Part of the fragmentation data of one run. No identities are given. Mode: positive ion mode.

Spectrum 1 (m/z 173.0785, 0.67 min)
top (50-100%): m/z 173.0807
mid (5-20%): m/z 109.9624 132.0423 140.0211 158.8316 164.9841 171.0084
low (0-5%): m/z 148.9818

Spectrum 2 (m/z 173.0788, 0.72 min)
top (50-100%): m/z 173.0798
mid (5-20%): m/z 84.9596 102.9703 131.9321 142.9623 149.0459 149.9457 150.0124

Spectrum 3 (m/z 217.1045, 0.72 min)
top (50-100%): m/z 217.1049
mid (5-20%): m/z 114.0540 130.0636 155.0658 163.1056 166.0056 172.9909 194.9439 206.9772 214.2286
low (0-5%): m/z 136.0881

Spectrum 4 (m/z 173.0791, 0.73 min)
top (50-100%): m/z 150.0173 173.0792
mid (5-20%): m/z 87.0436 90.9034 126.0952 129.9409 131.9312 143.9631 148.9745 163.0073
low (0-5%): m/z 154.0590

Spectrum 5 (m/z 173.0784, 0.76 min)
top (50-100%): m/z 173.0804
high (20-50%): m/z 131.9326 150.0129
mid (5-20%): m/z 91.0537 132.0039 155.9770 161.0185
low (0-5%): m/z 90.9062

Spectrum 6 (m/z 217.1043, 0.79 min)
top (50-100%): m/z 217.1062
mid (5-20%): m/z 78.0532 133.9258 144.0804 145.0820 171.2130 187.9166 198.1855 202.1369

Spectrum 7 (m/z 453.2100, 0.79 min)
top (50-100%): m/z 451.2155 453.2104
mid (5-20%): m/z 394.2129
low (0-5%): m/z 331.8946

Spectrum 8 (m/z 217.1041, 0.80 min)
top (50-100%): m/z 217.1019
mid (5-20%): m/z 83.0518 98.0688 100.0550 101.0589 111.0831 111.0966 144.0824 151.9387 173.0772 176.9787 194.9997
low (0-5%): m/z 138.0435

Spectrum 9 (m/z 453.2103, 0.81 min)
top (50-100%): m/z 451.2148 453.2096
mid (5-20%): m/z 393.2088
low (0-5%): m/z 435.2246

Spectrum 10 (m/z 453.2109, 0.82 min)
top (50-100%): m/z 451.2122 453.2096
mid (5-20%): m/z 239.0893 393.2107 412.2534
low (0-5%): m/z 198.0957 451.1082

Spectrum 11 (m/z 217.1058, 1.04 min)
top (50-100%): m/z 217.1048
high (20-50%): m/z 155.0678
mid (5-20%): m/z 84.0120 97.0662 100.0777 128.9176 133.9310 136.9971 155.9755 165.8766 191.1246
low (0-5%): m/z 173.1519

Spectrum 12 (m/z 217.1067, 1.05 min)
top (50-100%): m/z 217.1042
high (20-50%): m/z 155.0722
mid (5-20%): m/z 97.0641 129.0560 151.9432 155.1288 173.0810 176.9178 178.0054 192.0269 211.0122

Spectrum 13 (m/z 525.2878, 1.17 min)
top (50-100%): m/z 525.2844
low (0-5%): m/z 90.9785 159.0635 172.0343 201.9543 211.9751 248.9221 282.0106 296.0982 329.0455 336.0859 337.8473 338.1259 374.9798 380.8311 441.2803 500.1662 520.5112

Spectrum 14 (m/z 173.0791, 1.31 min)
top (50-100%): m/z 173.0761
mid (5-20%): m/z 84.9607 85.9401 102.9696 122.0225 131.9518 140.0524 145.9580 150.0128 155.9749
low (0-5%): m/z 132.0036

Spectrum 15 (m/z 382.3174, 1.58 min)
top (50-100%): m/z 183.1491
high (20-50%): m/z 156.1393
mid (5-20%): m/z 184.1515 185.1352 277.0235 293.1947 331.2158 336.1760 339.2127 355.2029 359.8591
low (0-5%): m/z 130.9739 183.9097 250.1184 276.8855 309.1323 316.8728 367.8465

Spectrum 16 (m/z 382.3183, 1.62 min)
top (50-100%): m/z 183.1499
high (20-50%): m/z 156.1398
mid (5-20%): m/z 157.1399 184.1531
low (0-5%): m/z 147.9818 212.1048 362.8497

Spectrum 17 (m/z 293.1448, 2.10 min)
top (50-100%): m/z 293.1460
high (20-50%): m/z 251.0792
mid (5-20%): m/z 89.0594 147.9796 157.0961 161.0144 172.0803 181.0365 193.1398 196.0846 205.0471 207.0549 223.1113 277.0963 287.1548 291.0920
low (0-5%): m/z 161.0344 261.7437

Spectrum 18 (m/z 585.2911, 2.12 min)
top (50-100%): m/z 583.2930 585.2908
high (20-50%): m/z 525.2891
mid (5-20%): m/z 290.1039 410.0880 437.2397 526.2866
low (0-5%): m/z 222.0379 293.9362 336.1100 476.7966 569.3092

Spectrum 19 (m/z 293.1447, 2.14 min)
top (50-100%): m/z 293.1447
high (20-50%): m/z 205.0945 218.0997 251.0790
mid (5-20%): m/z 89.0587 100.9863 123.0693 145.0195 165.9708 187.0748 189.0425 192.9137 205.0441 207.0544 225.0695 251.0068 252.0950 256.0575

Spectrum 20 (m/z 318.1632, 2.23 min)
top (50-100%): m/z 318.1642
mid (5-20%): m/z 81.0681 89.0603 95.0838 133.0878 139.0738 144.0779 146.0633 147.0777 177.1138 184.0648 193.9112 242.0813 249.8903 285.8883 293.0029 306.0186 314.2409

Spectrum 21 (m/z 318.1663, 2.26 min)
top (50-100%): m/z 318.1633
high (20-50%): m/z 89.0602
mid (5-20%): m/z 133.0806 138.1237 160.0742 173.0925 177.1126 199.1224 204.0015 233.0291 245.1428 264.0037
low (0-5%): m/z 80.0516 102.0676 189.0442 231.1157 282.1581 316.1573

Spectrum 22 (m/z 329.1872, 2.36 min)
top (50-100%): m/z 89.0604 90.0636 133.0838 327.1479
high (20-50%): m/z 83.0531 87.0453 116.9828 120.9395 137.0242 168.0851 176.1150 177.1149 185.1229 196.0987 207.1060 237.0376 283.1667 309.1932

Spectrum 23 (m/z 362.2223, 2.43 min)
top (50-100%): m/z 89.0597 133.0860
high (20-50%): m/z 102.0678 177.1124
mid (5-20%): m/z 80.0551 87.0421 124.0807 146.0947 155.1024 168.1038 199.1254 360.1690
low (0-5%): m/z 111.0718 142.0932

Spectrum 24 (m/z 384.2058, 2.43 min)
top (50-100%): m/z 384.2051
high (20-50%): m/z 89.0595 133.0857
mid (5-20%): m/z 102.0679 166.0902 381.6997
low (0-5%): m/z 80.0550 124.0792 131.0702 134.0898 144.0780 155.0990 168.1105 177.1044 187.0247 221.1413 226.0433 382.1982

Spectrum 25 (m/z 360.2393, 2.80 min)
top (50-100%): m/z 87.0446
high (20-50%): m/z 360.2397
mid (5-20%): m/z 88.0459 133.0882 181.1209 214.1839 274.2020
low (0-5%): m/z 163.0544 232.1082

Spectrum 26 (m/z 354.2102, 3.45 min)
top (50-100%): m/z 331.1934
mid (5-20%): m/z 79.0552 85.1056 91.0534 177.0217 313.1833 314.1838 332.1964
low (0-5%): m/z 203.1412 234.0887 314.3213 333.1961 349.2006 354.2099

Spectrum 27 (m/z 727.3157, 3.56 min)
top (50-100%): m/z 725.3361 727.3148
mid (5-20%): m/z 225.1637 411.2554 412.2568 413.2664 414.2726 667.2921
low (0-5%): m/z 89.0586 133.0863 155.0878 169.1031 226.1716 283.2051 547.2498 605.2901 607.2738 665.3107

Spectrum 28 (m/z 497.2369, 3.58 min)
top (50-100%): m/z 495.2575 497.2367
mid (5-20%): m/z 119.0872 133.1041 175.1488 435.2361 437.2160
low (0-5%): m/z 91.0554 93.0692 147.1193 159.1189 199.1492 375.2186 377.1900 438.2175

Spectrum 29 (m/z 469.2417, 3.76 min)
top (50-100%): m/z 469.2419
mid (5-20%): m/z 89.0619 105.0689 133.1053 151.1128 175.0086 231.1767 271.1493 349.2008 409.2249
low (0-5%): m/z 97.1003 104.0640 116.0613 124.0813 133.0021 139.0686 186.0285 293.1425

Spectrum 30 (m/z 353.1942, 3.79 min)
top (50-100%): m/z 353.1913
mid (5-20%): m/z 95.0871 110.1063 121.1016 135.0820 160.1271 165.0679 205.0939 217.1983 288.1996 293.1660 293.2101 298.7239 301.1981 317.1631 331.2111 351.1682 351.2042

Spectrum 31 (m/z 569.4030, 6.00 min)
top (50-100%): m/z 569.4047
low (0-5%): m/z 89.0591 133.0871 149.0947 149.1342 158.1037 163.1483 175.1282 204.1840 219.2110 235.2486 251.2038 287.1448 311.2837 359.1630 368.7911 387.3313 566.6682

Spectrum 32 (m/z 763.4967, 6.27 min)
top (50-100%): m/z 761.5035 763.5004
mid (5-20%): m/z 81.0700 311.2921
low (0-5%): m/z 131.0852 703.4318

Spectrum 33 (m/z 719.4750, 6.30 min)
top (50-100%): m/z 717.4770 719.4731
mid (5-20%): m/z 311.2961 659.4677

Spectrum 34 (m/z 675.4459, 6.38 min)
top (50-100%): m/z 675.4451
high (20-50%): m/z 673.4506
low (0-5%): m/z 115.0754 115.1117 117.0915 175.1316 508.5118 615.4421

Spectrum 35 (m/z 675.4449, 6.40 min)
top (50-100%): m/z 675.4454
high (20-50%): m/z 673.4522
mid (5-20%): m/z 117.0905
low (0-5%): m/z 93.0713 95.0857 175.1284 260.2292 508.5049

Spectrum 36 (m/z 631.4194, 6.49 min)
top (50-100%): m/z 631.4206
high (20-50%): m/z 629.4256
low (0-5%): m/z 131.0691 183.1179 284.1465 311.2955 344.8966 411.2644 569.4331 628.4368 629.5047

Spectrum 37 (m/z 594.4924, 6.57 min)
top (50-100%): m/z 311.2948 594.4948
high (20-50%): m/z 312.3009
mid (5-20%): m/z 89.0617 95.0867 549.4284 550.4390
low (0-5%): m/z 81.0700 592.3943

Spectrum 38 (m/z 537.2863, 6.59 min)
top (50-100%): m/z 537.2853
mid (5-20%): m/z 311.2944 392.2006 407.2220 408.2254 421.2383 435.2182 437.2684 449.2321 509.2938
low (0-5%): m/z 275.1092 312.2986 406.2182 422.2446 434.2135 436.2195 438.2718 508.2389

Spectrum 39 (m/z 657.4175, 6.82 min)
top (50-100%): m/z 657.4179
high (20-50%): m/z 585.4009
mid (5-20%): m/z 586.4000
low (0-5%): m/z 79.0530 173.1328 219.2076 283.2628 311.2978 312.2936 319.1382 320.1381 347.1317 348.1339 415.3580 475.3882 587.4056 611.4110 654.4503

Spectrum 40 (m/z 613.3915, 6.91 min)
top (50-100%): m/z 613.3911
high (20-50%): m/z 541.3700
mid (5-20%): m/z 303.1068 542.3750
low (0-5%): m/z 81.0689 97.1016 109.1049 121.1067 123.1168 131.0875 211.2085 215.0550 275.1075 311.2799 312.2877 371.3632 484.3824 610.4303

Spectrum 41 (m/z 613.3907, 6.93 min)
top (50-100%): m/z 613.3937
high (20-50%): m/z 541.3722
mid (5-20%): m/z 542.3752
low (0-5%): m/z 97.0995 219.2091 241.7814 275.1067 303.1064 311.3003 313.3087 343.3309 371.3678 431.3939 432.3955 461.8606 542.3228 605.8693 611.4272

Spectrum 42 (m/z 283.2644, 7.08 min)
top (50-100%): m/z 283.2612
mid (5-20%): m/z 83.0852 95.0864 137.1359 163.1528 165.1632 223.2033

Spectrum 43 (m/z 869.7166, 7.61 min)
top (50-100%): m/z 98.9847
high (20-50%): m/z 435.3614
mid (5-20%): m/z 116.9953 267.1736
low (0-5%): m/z 436.3635

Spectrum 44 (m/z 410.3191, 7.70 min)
top (50-100%): m/z 151.0770 191.1071 410.3143
high (20-50%): m/z 123.0798
mid (5-20%): m/z 81.0683 95.0868 115.0530 163.0750 173.0929 189.0907 203.1058 205.1212 206.1275 217.1181 245.1593 311.2718 408.3003 408.3317

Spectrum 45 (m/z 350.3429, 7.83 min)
top (50-100%): m/z 350.3427
mid (5-20%): m/z 154.1211 241.2026
low (0-5%): m/z 111.9425 138.0962 140.1072 149.0734 162.0096 166.0828 193.1420 211.1407 213.1745 248.1465 282.3185 321.3101 335.3074

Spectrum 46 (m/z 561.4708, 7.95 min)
top (50-100%): m/z 367.3562
mid (5-20%): m/z 124.0871 282.2804 310.3099 327.3357 368.3604 559.4640

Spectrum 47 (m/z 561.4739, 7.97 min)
top (50-100%): m/z 367.3568
high (20-50%): m/z 368.3616
mid (5-20%): m/z 124.0875 133.0864 147.1219 282.2815 299.3140 310.3148 327.3352 559.4690
low (0-5%): m/z 187.1505 262.2542 264.2639 559.3821

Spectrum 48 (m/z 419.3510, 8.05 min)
top (50-100%): m/z 153.0548 419.3469
high (20-50%): m/z 125.0600
mid (5-20%): m/z 98.9843 154.0550 203.1089 311.2885 417.3898
low (0-5%): m/z 81.0719 111.0363 116.9956 333.2225

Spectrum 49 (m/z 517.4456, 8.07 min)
top (50-100%): m/z 367.3540
high (20-50%): m/z 368.3592
mid (5-20%): m/z 176.9619
low (0-5%): m/z 89.0581

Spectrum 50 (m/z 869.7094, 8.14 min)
top (50-100%): m/z 98.9844
high (20-50%): m/z 435.3600
mid (5-20%): m/z 116.9954 267.1722 436.3619

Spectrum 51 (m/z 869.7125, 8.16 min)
top (50-100%): m/z 98.9842
high (20-50%): m/z 267.1721 435.3594
mid (5-20%): m/z 116.9944 436.3645

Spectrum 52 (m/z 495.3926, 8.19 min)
top (50-100%): m/z 98.9840
mid (5-20%): m/z 116.9935 264.2691 495.3984
low (0-5%): m/z 236.2334

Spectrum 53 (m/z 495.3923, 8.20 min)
top (50-100%): m/z 98.9842
mid (5-20%): m/z 116.9945 236.2357 264.2702 267.1699

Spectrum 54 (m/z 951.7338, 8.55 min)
top (50-100%): m/z 255.2322 283.2635
high (20-50%): m/z 227.2012 284.2675 311.2959
mid (5-20%): m/z 228.2036 256.2359 312.2974

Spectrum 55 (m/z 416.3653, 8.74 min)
top (50-100%): m/z 151.0753 416.3645
high (20-50%): m/z 191.1072
mid (5-20%): m/z 123.0797 150.0695 152.0799 164.0823 177.0910 205.1207
low (0-5%): m/z 135.0812

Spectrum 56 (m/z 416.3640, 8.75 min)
top (50-100%): m/z 151.0760 416.3650
mid (5-20%): m/z 122.0723 123.0819 150.0674 152.0819 177.0926 191.1063
low (0-5%): m/z 135.0801

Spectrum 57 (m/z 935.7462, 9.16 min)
top (50-100%): m/z 283.2639
high (20-50%): m/z 255.2330 284.2675 311.2945
mid (5-20%): m/z 312.2990

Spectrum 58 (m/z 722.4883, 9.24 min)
top (50-100%): m/z 439.2006 495.2639 663.4539
high (20-50%): m/z 327.0771 383.1400 496.2656 551.3206 607.3896 664.4573
mid (5-20%): m/z 251.0450 307.1057 328.0794 384.1384 440.2055 497.2752 608.3885 665.4528 685.4272

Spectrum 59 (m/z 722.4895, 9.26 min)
top (50-100%): m/z 495.2620 663.4522
high (20-50%): m/z 327.0757 383.1394 439.2010 496.2666 607.3881 664.4554
mid (5-20%): m/z 251.0489 328.0802 440.2045 551.3300 552.3311 608.3923 665.4575 685.4235
low (0-5%): m/z 147.1171 311.2954

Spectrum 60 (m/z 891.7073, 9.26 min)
top (50-100%): m/z 283.2623
mid (5-20%): m/z 255.2302 284.2652 311.2942

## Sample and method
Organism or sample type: Homo sapiens
Instrument: maXis
Material: feces (swab extract)
Extract: 90% ethanol
Method: RP C18 LC-MS/MS positive, maXis qTOF
Study: AMG 500 antibiotics 09222016
Tags: Fecal, American Gut, antibiotic
Accession: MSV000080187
